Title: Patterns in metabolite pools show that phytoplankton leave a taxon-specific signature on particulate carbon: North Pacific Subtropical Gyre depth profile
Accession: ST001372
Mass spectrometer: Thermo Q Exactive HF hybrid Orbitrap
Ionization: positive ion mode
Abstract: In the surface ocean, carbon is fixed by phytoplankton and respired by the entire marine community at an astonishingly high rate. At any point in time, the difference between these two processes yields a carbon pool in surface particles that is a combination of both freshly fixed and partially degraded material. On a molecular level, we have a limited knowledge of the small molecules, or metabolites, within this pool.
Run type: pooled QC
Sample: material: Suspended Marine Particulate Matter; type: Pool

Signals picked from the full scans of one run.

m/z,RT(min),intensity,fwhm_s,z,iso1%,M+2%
100.025,3.68,1.7e5,4,-,-,-
110.009,3.68,1.7e5,3,-,-,-
141.007,3.68,1.6e5,2,-,-,-
95.045,3.68,1.2e5,7,-,-,-
165.068,3.68,1.1e5,7,-,-,-
184.030,3.68,8.0e4,3,-,-,-
241.105,3.68,7.8e4,3,-,-,-
181.072,3.68,7.5e4,10,-,-,-
132.102,3.68,7.0e4,3,-,-,-
143.004,3.68,4.0e4,2,-,-,-
141.047,3.69,1.6e5,2,-,-,-
138.066,3.70,2.0e5,180,-,-,-
136.087,3.70,9.9e4,143,-,-,-
125.108,3.70,4.2e4,96,-,-,-
250.181,3.71,6.9e4,4,-,-,-
421.205,3.72,2.5e5,3,1,19,-
416.250,3.72,2.3e5,3,1,17,-
399.223,3.72,1.4e5,3,1,21,-
444.281,3.72,1.1e5,3,-,-,-
285.205,3.72,5.9e4,3,-,-,-
446.260,3.72,4.6e4,3,-,-,-
125.083,3.72,4.0e4,181,-,-,-
217.107,3.74,3.9e5,3,1,9,-
239.089,3.74,3.0e5,4,1,11,-
331.137,3.74,5.1e4,3,-,-,-
234.134,3.74,4.4e4,3,-,-,-
370.208,3.75,3.1e5,3,1,19,-
398.239,3.75,2.5e5,3,1,20,-
279.171,3.75,2.3e5,4,1,16,-
335.170,3.75,2.3e5,3,1,18,-
173.081,3.75,8.9e4,5,-,-,-
260.186,3.75,8.2e4,5,-,-,-
262.165,3.75,6.2e4,4,-,-,-
375.163,3.75,5.2e5,3,1,17,-
353.217,3.75,7.6e4,3,-,-,-
142.052,3.76,5.1e4,3,-,-,-
99.014,3.76,4.7e4,33,-,-,-
217.107,3.76,2.7e5,1,-,-,-
216.096,3.78,1.1e5,12,-,-,-
110.072,3.79,1.5e5,130,-,-,-
233.608,3.80,4.0e4,3,-,-,-
183.988,3.80,4.0e4,3,-,-,-
127.039,3.81,5.9e5,1,-,-,-
217.107,3.81,3.5e5,1,-,-,-
113.024,3.81,3.2e5,1,-,-,-
141.047,3.81,2.2e5,1,1,10,-
124.040,3.81,1.2e5,1,-,-,-
159.011,3.81,1.2e5,1,-,-,-
126.055,3.81,7.0e4,1,-,-,-
100.051,3.81,5.3e4,192,-,-,-
111.081,3.81,4.6e4,3,-,-,-
145.050,3.81,4.5e4,2,-,-,-
99.014,3.82,5.1e4,3,-,-,-
156.991,3.83,2.2e5,12,-,-,-
435.184,3.83,4.3e4,2,-,-,-
366.203,3.83,4.0e4,4,-,-,-
338.181,3.84,4.6e4,4,-,-,-
343.137,3.85,1.1e5,4,-,-,-
366.213,3.85,6.5e4,4,-,-,-
375.163,3.85,2.2e5,3,1,16,-
370.208,3.86,1.6e5,3,1,14,-
335.170,3.86,1.2e5,3,-,-,-
329.150,3.86,1.1e5,4,1,20,-
214.064,3.87,4.7e4,5,-,-,-
99.014,3.87,4.4e4,4,-,-,-
231.123,3.87,4.0e4,3,-,-,-
151.092,3.88,5.3e4,4,-,-,-
188.128,3.91,8.0e4,4,-,-,-
403.725,3.91,4.1e4,3,-,-,-
170.118,3.91,1.2e5,4,-,-,-
183.078,3.91,8.1e4,4,-,-,-
142.123,3.91,6.6e4,6,-,-,-
233.186,3.91,5.3e4,4,-,-,-
172.133,3.92,5.2e4,9,-,-,-
152.017,3.92,3.0e5,4,1,7,-
146.060,3.92,1.8e5,4,-,-,-
111.522,3.94,6.0e4,7,-,-,-
152.995,3.95,4.9e5,2,-,-,-
196.048,3.95,4.0e5,2,2,17,-
139.988,3.95,3.9e5,2,-,-,-
111.969,3.95,2.2e5,2,-,-,-
185.965,3.95,1.8e5,1,-,-,-
158.986,3.95,1.8e5,2,-,-,-
110.521,3.95,1.7e5,2,-,-,-
167.999,3.95,1.7e5,2,-,-,-
155.991,3.95,1.6e5,2,-,-,-
126.972,3.95,1.5e5,2,-,-,-
165.983,3.95,1.2e5,4,-,-,-
141.984,3.95,1.0e5,2,-,-,-
294.000,3.95,9.7e4,10,-,-,-
130.534,3.95,7.8e4,2,-,-,-
114.965,3.95,7.2e4,2,-,-,-
170.961,3.95,7.0e4,2,-,-,-
117.960,3.95,6.9e4,2,-,-,-
155.988,3.95,5.2e4,2,-,-,-
140.951,3.95,4.3e4,2,-,-,-
175.535,3.95,3.9e4,10,-,-,-
112.018,3.95,5.7e5,2,-,-,-
141.959,3.95,5.5e5,2,-,-,-
213.983,3.95,4.0e5,2,-,-,-
196.017,3.95,3.2e5,3,-,-,-
159.969,3.95,2.9e5,2,-,-,-
99.513,3.95,1.9e5,2,-,-,-
180.990,3.95,1.7e5,2,-,-,-
144.982,3.95,1.5e5,2,-,-,-
99.014,3.95,1.5e5,2,-,-,-
110.519,3.95,1.4e5,2,-,-,-
131.534,3.95,1.4e5,2,-,-,-
138.996,3.95,1.3e5,2,-,-,-
215.980,3.95,1.3e5,2,-,-,-
97.515,3.95,1.3e5,2,-,-,-
141.047,3.95,1.3e5,2,-,-,-
111.522,3.95,1.2e5,1,-,-,-
137.988,3.95,1.1e5,217,-,-,-
244.958,3.95,1.1e5,3,-,-,-
131.930,3.95,9.2e4,2,-,-,-
224.012,3.95,8.8e4,2,-,-,-
231.970,3.95,8.4e4,2,-,-,-
100.511,3.95,7.8e4,2,-,-,-
149.941,3.95,7.8e4,2,-,-,-
98.014,3.95,7.3e4,2,-,-,-
186.981,3.95,7.1e4,2,-,-,-
90.508,3.95,7.0e4,2,-,-,-
113.017,3.95,6.9e4,2,-,-,-
146.980,3.95,6.4e4,2,-,-,-
132.532,3.95,6.1e4,3,-,-,-
109.525,3.95,4.5e4,2,-,-,-
90.009,3.95,4.1e4,3,-,-,-
133.975,3.95,3.9e4,2,-,-,-
216.095,3.96,8.1e4,17,-,-,-
350.218,3.98,3.5e5,3,1,17,-
287.149,3.98,2.9e5,3,1,14,-
322.187,3.98,5.7e4,3,-,-,-
229.107,3.98,4.8e4,3,-,-,-
162.055,3.98,3.9e4,4,-,-,-
327.142,3.98,9.0e4,3,-,-,-
290.160,3.98,3.8e4,3,-,-,-
113.024,3.99,1.8e5,1,-,-,-
132.102,3.99,4.1e4,4,-,-,-
503.770,4.01,3.8e4,2,-,-,-
320.171,4.01,5.8e5,3,1,15,-
342.153,4.01,3.4e5,3,1,17,-
365.229,4.01,4.7e4,3,-,-,-
158.003,4.02,4.7e4,305,-,-,-
243.123,4.02,4.0e4,5,-,-,-
127.039,4.03,5.7e5,1,-,-,-
113.024,4.03,1.8e5,1,-,-,-
212.119,4.05,4.8e5,4,1,11,-
329.150,4.05,9.0e4,4,-,-,-
111.045,4.05,4.6e5,1,-,-,-
99.045,4.05,3.0e5,1,-,-,-
123.056,4.05,2.8e5,2,-,-,-
141.047,4.05,2.8e5,3,1,12,-
130.087,4.05,2.3e5,1,-,-,-
110.061,4.05,2.2e5,1,-,-,-
113.060,4.05,2.2e5,1,-,-,-
129.055,4.05,2.0e5,2,-,-,-
96.045,4.05,1.9e5,1,-,-,-
115.039,4.05,1.6e5,1,-,-,-
109.029,4.05,1.6e5,1,-,-,-
126.055,4.05,1.5e5,2,-,-,-
112.040,4.05,1.4e5,2,-,-,-
143.034,4.05,9.6e4,3,-,-,-
231.117,4.05,8.5e4,1,-,-,-
137.060,4.05,6.8e4,4,-,-,-
141.055,4.05,5.8e4,2,-,-,-
140.071,4.05,4.4e4,3,-,-,-
142.087,4.05,3.8e4,9,-,-,-
304.166,4.07,5.4e4,4,-,-,-
327.142,4.08,6.2e4,4,-,-,-
350.218,4.08,1.9e5,4,1,18,-
287.149,4.08,1.8e5,5,1,15,-
195.123,4.10,4.4e5,1,1,7,-
113.024,4.10,1.7e5,1,-,-,-
151.097,4.10,1.5e5,2,-,-,-
231.117,4.10,7.5e4,1,-,-,-
185.118,4.10,3.9e4,4,-,-,-
118.069,4.11,4.8e4,4,-,-,-
328.721,4.12,5.0e4,3,-,-,-
113.024,4.13,2.8e5,1,-,-,-
111.045,4.13,1.8e5,2,-,-,-
129.055,4.13,1.1e5,2,-,-,-
115.039,4.13,1.0e5,2,-,-,-
476.307,4.13,6.9e4,3,-,-,-
343.137,4.14,1.6e5,3,1,18,-
366.213,4.14,6.2e4,4,-,-,-
338.181,4.14,4.5e4,4,-,-,-
216.096,4.15,1.0e5,23,-,-,-
520.278,4.15,5.4e4,4,-,-,-
214.064,4.15,4.8e4,27,-,-,-
144.138,4.15,4.2e4,8,-,-,-
279.171,4.16,3.0e5,4,1,14,-
416.721,4.16,4.2e4,3,-,-,-
345.153,4.18,3.9e4,4,-,-,-
320.724,4.19,1.5e5,3,2,42,-
188.564,4.20,9.2e4,122,-,-,-
144.982,4.21,2.1e5,4,-,-,-
146.981,4.21,9.2e4,4,-,-,-
272.186,4.21,5.4e4,4,-,-,-
183.989,4.21,3.8e4,4,-,-,-
507.208,4.22,3.8e4,11,-,-,-
214.115,4.23,4.1e4,25,-,-,-
405.136,4.24,2.1e5,2,1,13,-
384.162,4.24,1.4e5,2,-,-,-
252.080,4.24,1.2e5,2,-,-,-
231.567,4.24,7.4e4,2,-,-,-
239.553,4.24,4.5e4,2,-,-,-
382.150,4.24,1.5e5,2,-,-,-
216.096,4.24,9.9e4,11,-,-,-
377.146,4.24,9.5e4,2,-,-,-
443.249,4.25,5.3e5,2,1,20,-
488.307,4.25,4.0e5,3,1,22,-
153.055,4.26,2.6e5,1,-,-,-
113.024,4.26,1.6e5,1,-,-,-
468.245,4.26,1.3e5,4,1,20,-
141.047,4.26,1.3e5,1,-,-,-
231.116,4.26,1.0e5,2,-,-,-
123.049,4.26,9.1e4,28,-,-,-
375.232,4.31,4.4e4,3,-,-,-
392.240,4.33,3.8e4,3,-,-,-
375.163,4.34,4.7e4,3,-,-,-
370.208,4.34,1.3e5,3,-,-,-
371.132,4.34,1.2e5,3,-,-,-
394.208,4.34,7.5e4,3,-,-,-
474.255,4.34,5.1e4,3,-,-,-
479.211,4.34,4.5e4,3,-,-,-
366.177,4.34,4.4e4,3,-,-,-
379.197,4.34,4.1e4,4,3,49,-
405.176,4.35,1.6e5,5,1,21,-
127.039,4.37,3.9e5,2,-,-,-
141.047,4.38,1.2e5,2,-,-,-
433.169,4.39,3.9e4,6,-,-,-
496.223,4.39,9.7e4,3,2,47,-
428.213,4.39,3.9e4,4,-,-,-
171.993,4.40,5.1e5,222,1,4,-
421.772,4.40,4.5e4,2,-,-,-
447.185,4.42,1.2e5,3,1,19,-
470.260,4.42,4.6e4,3,-,-,-
442.229,4.42,4.3e4,3,-,-,-
260.129,4.44,1.4e5,3,1,18,-
113.024,4.46,1.4e5,1,-,-,-
231.117,4.46,1.1e5,1,-,-,-
216.097,4.46,8.4e4,32,-,-,-
183.989,4.46,4.2e4,4,-,-,-
348.156,4.47,1.2e5,3,1,21,-
288.182,4.49,8.3e4,3,-,-,-
285.131,4.49,4.6e4,3,-,-,-
422.239,4.52,2.1e5,4,1,23,-
359.171,4.52,1.5e5,4,1,19,-
399.163,4.52,4.3e4,4,-,-,-
394.208,4.52,4.3e4,4,-,-,-
456.164,4.53,1.2e5,3,1,23,-
301.129,4.54,6.7e4,3,-,-,-
141.047,4.55,1.4e5,3,1,16,-
111.045,4.55,1.2e5,2,-,-,-
113.024,4.55,1.2e5,2,-,-,-
109.029,4.55,8.4e4,2,-,-,-
115.039,4.55,5.1e4,2,-,-,-
126.055,4.55,4.8e4,3,-,-,-
177.128,4.55,4.8e4,4,-,-,-
129.055,4.55,4.6e4,3,-,-,-
145.050,4.55,4.0e4,3,-,-,-
442.590,4.56,5.2e4,3,3,74,-
340.260,4.57,8.1e4,3,1,17,-
169.978,4.59,4.2e5,399,1,4,-
111.021,4.59,3.3e5,7,-,-,-
180.055,4.59,1.4e5,3,-,-,-
303.144,4.59,1.1e5,3,-,-,-
382.208,4.59,6.9e4,3,-,-,-
364.197,4.59,6.9e4,3,-,-,-
359.111,4.59,4.0e4,3,-,-,-
99.045,4.59,5.0e5,3,1,5,-
424.255,4.59,4.5e4,3,-,-,-
401.179,4.60,1.1e5,3,1,17,-
361.186,4.60,5.6e4,3,-,-,-
396.224,4.60,8.5e4,3,1,25,-
344.255,4.61,4.1e4,7,-,-,-
419.191,4.62,7.6e4,2,-,-,-
359.208,4.62,6.5e4,3,-,-,-
345.153,4.63,5.4e4,3,-,-,-
340.197,4.63,4.9e4,3,-,-,-
366.203,4.64,3.8e4,3,-,-,-
447.247,4.65,5.0e4,3,2,51,-
542.295,4.67,5.7e4,3,2,51,-
336.192,4.67,4.4e4,3,-,-,-
111.021,4.69,2.9e5,5,-,-,-
234.093,4.70,1.8e5,3,2,18,-
467.180,4.70,7.6e4,3,1,24,-
199.988,4.70,5.3e5,2,-,-,-
488.271,4.70,6.9e4,3,-,-,-
403.731,4.70,4.8e4,3,2,50,-
493.227,4.70,4.1e4,3,-,-,-
199.988,4.74,5.4e5,2,-,-,-
313.126,4.75,1.5e5,3,1,15,-
197.118,4.75,1.2e5,3,-,-,-
111.045,4.75,8.5e4,3,-,-,-
336.202,4.75,8.0e4,3,-,-,-
308.171,4.75,5.7e4,3,-,-,-
111.021,4.75,2.7e5,2,-,-,-
364.234,4.76,5.4e4,3,-,-,-
426.710,4.76,4.3e4,3,-,-,-
141.047,4.77,1.8e5,2,-,-,-
166.080,4.77,4.9e4,3,-,-,-
199.988,4.78,5.4e5,5,-,-,-
599.809,4.79,4.1e4,2,2,58,-
401.179,4.80,4.0e4,3,-,-,-
111.021,4.81,2.7e5,11,-,-,-
389.857,4.81,1.2e5,3,3,59,-
480.601,4.81,4.3e4,2,3,81,-
442.229,4.84,9.2e4,3,1,18,-
419.192,4.84,6.0e4,9,-,-,-
482.261,4.84,5.7e4,3,-,-,-
231.117,4.84,5.6e4,2,-,-,-
407.192,4.84,4.3e4,3,-,-,-
447.185,4.84,9.9e4,3,1,19,-
295.179,4.85,1.9e5,3,2,33,-
143.040,4.86,1.6e5,286,-,-,-
485.238,4.86,3.8e4,3,-,-,-
199.988,4.86,5.4e5,2,1,5,-
141.047,4.86,1.7e5,2,1,13,-
183.989,4.86,4.1e4,7,-,-,-
134.090,4.89,1.5e5,1,-,-,-
489.198,4.89,4.8e4,16,-,-,-
279.207,4.90,3.9e4,3,-,-,-
548.273,4.90,1.1e5,3,1,28,-
183.112,4.91,4.5e4,2,-,-,-
442.229,4.91,4.4e4,3,-,-,-
356.693,4.91,3.9e4,3,-,-,-
182.109,4.92,5.1e5,5,1,11,-
151.092,4.92,2.7e5,2,-,-,-
318.182,4.92,5.8e4,3,-,-,-
180.094,4.93,1.6e5,6,-,-,-
151.557,4.93,3.9e4,5,-,-,-
133.084,4.93,4.5e5,5,-,-,-
151.055,4.93,3.2e5,4,2,15,-
171.568,4.93,2.2e5,4,2,13,-
136.103,4.93,1.6e5,6,1,8,-
317.075,4.93,1.0e5,4,-,-,-
306.082,4.93,9.7e4,5,-,-,-
265.055,4.93,9.4e4,6,-,-,-
301.103,4.93,7.2e4,5,-,-,-
122.089,4.93,4.9e4,5,-,-,-
277.056,4.94,4.2e4,5,-,-,-
160.060,4.94,4.0e4,4,-,-,-
197.097,4.94,3.9e4,5,-,-,-
151.092,4.95,4.2e5,4,1,10,-
180.096,4.95,3.5e5,5,-,-,-
216.095,4.95,5.9e4,11,-,-,-
123.097,4.95,5.0e4,6,-,-,-
156.991,4.96,1.3e5,22,-,-,-
366.203,4.96,5.3e4,3,-,-,-
336.192,4.97,4.7e4,3,-,-,-
199.988,4.98,5.4e5,8,-,-,-
127.039,4.98,4.8e5,1,-,-,-
111.021,4.98,2.7e5,5,-,-,-
111.045,4.98,2.6e5,1,-,-,-
129.055,4.98,4.8e4,2,-,-,-
192.062,4.98,4.2e4,25,-,-,-
313.155,4.99,1.6e5,3,1,26,-
401.179,5.00,6.5e4,3,-,-,-
396.224,5.00,4.5e4,3,-,-,-
416.251,5.01,4.8e4,3,2,41,-
127.039,5.01,5.4e5,2,-,-,-
537.253,5.01,4.1e5,3,1,24,5
515.271,5.01,2.2e5,3,1,23,-
141.047,5.01,1.5e5,2,-,-,-
560.329,5.01,1.4e5,3,1,29,-
109.029,5.01,1.3e5,2,-,-,-
177.055,5.01,6.0e4,5,-,-,-
368.161,5.01,5.3e4,3,-,-,-
126.055,5.01,5.1e4,2,-,-,-
391.227,5.01,4.2e4,3,2,43,-
428.250,5.03,3.9e4,2,-,-,-
155.060,5.07,5.7e4,4,-,-,-
221.060,5.07,3.9e4,4,-,-,-
438.751,5.09,5.7e4,2,2,47,-
489.936,5.10,1.8e5,3,3,75,-
443.192,5.10,4.6e4,11,-,-,-
350.208,5.10,4.2e4,3,-,-,-
150.085,5.11,1.4e5,3,-,-,-
133.084,5.11,8.7e4,2,-,-,-
216.096,5.11,6.9e4,16,-,-,-
183.989,5.11,4.2e4,5,-,-,-
308.207,5.11,3.8e4,3,-,-,-
245.139,5.12,1.7e5,2,1,15,-
195.082,5.12,1.6e5,4,1,12,-
227.128,5.12,7.1e4,3,-,-,-
285.131,5.12,5.5e4,3,-,-,-
199.988,5.12,5.8e5,8,-,-,-
332.171,5.12,6.1e4,3,-,-,-
216.097,5.14,6.4e4,50,-,-,-
141.047,5.15,1.4e5,2,-,-,-
480.601,5.15,1.2e5,4,3,66,-
596.624,5.15,4.1e4,3,3,69,-
111.021,5.17,2.9e5,10,-,-,-
371.132,5.17,1.1e5,3,1,17,-
505.227,5.17,6.4e4,3,-,-,-
366.177,5.17,6.0e4,3,-,-,-
166.065,5.17,5.6e4,30,-,-,-
165.068,5.17,4.6e4,20,-,-,-
